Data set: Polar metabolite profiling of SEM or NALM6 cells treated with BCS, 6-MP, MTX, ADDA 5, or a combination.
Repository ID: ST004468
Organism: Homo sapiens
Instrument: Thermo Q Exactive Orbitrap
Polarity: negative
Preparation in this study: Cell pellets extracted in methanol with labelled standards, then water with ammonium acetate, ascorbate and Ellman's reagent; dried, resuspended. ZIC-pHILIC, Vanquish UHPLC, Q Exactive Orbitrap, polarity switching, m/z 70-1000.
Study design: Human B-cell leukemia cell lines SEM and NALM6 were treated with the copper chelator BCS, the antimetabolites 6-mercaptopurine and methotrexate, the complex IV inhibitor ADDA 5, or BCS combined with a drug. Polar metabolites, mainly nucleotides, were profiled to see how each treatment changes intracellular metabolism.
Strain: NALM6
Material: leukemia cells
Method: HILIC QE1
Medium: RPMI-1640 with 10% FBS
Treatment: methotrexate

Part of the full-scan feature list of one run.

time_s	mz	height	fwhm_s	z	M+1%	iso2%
678	83.025	5.8e5	18	-	-	-
678	98.025	5.3e5	18	-	-	-
679	133.014	3.3e6	28	-	-	-
679	99.009	1.8e6	19	-	-	-
679	87.009	1.7e6	26	-	-	-
679	80.965	1.3e6	13	-	-	-
679	75.009	1.3e6	19	-	-	-
679	96.970	1.3e6	13	-	-	-
679	117.019	1.1e6	21	-	-	-
679	188.020	8.3e5	19	-	-	-
679	76.970	7.9e5	13	-	-	-
679	166.975	7.4e5	11	-	-	-
679	85.030	7.4e5	19	-	-	-
679	112.988	5.3e5	10	-	-	-
681	105.019	4.0e6	29	-	-	-
681	96.960	3.4e6	13	-	-	-
681	235.010	2.8e6	8	1	6	-
681	101.025	2.4e6	28	-	-	-
681	116.983	2.2e6	21	-	-	-
681	257.982	2.0e6	15	-	-	-
681	186.005	2.0e6	13	-	-	-
681	166.015	8.7e5	29	-	-	-
681	113.025	5.8e5	23	-	-	-
681	100.041	5.5e5	20	-	-	-
681	96.978	4.5e5	13	-	-	-
683	127.004	3.7e6	13	1	6	-
683	138.020	3.1e6	31	-	-	-
683	148.955	2.9e6	8	-	-	-
683	335.063	1.6e6	16	1	15	-
683	169.014	1.1e6	21	-	-	-
683	210.973	1.0e6	11	-	-	-
683	170.010	9.8e5	24	-	-	-
683	179.056	7.4e5	21	-	-	-
683	177.031	6.0e5	32	-	-	-
683	183.013	4.6e5	32	-	-	-
683	259.985	4.3e5	15	-	-	-
684	306.986	3.2e6	15	1	14	2
684	313.005	1.2e6	15	-	-	-
684	142.015	1.1e6	15	-	-	-
684	347.967	9.0e5	8	1	11	-
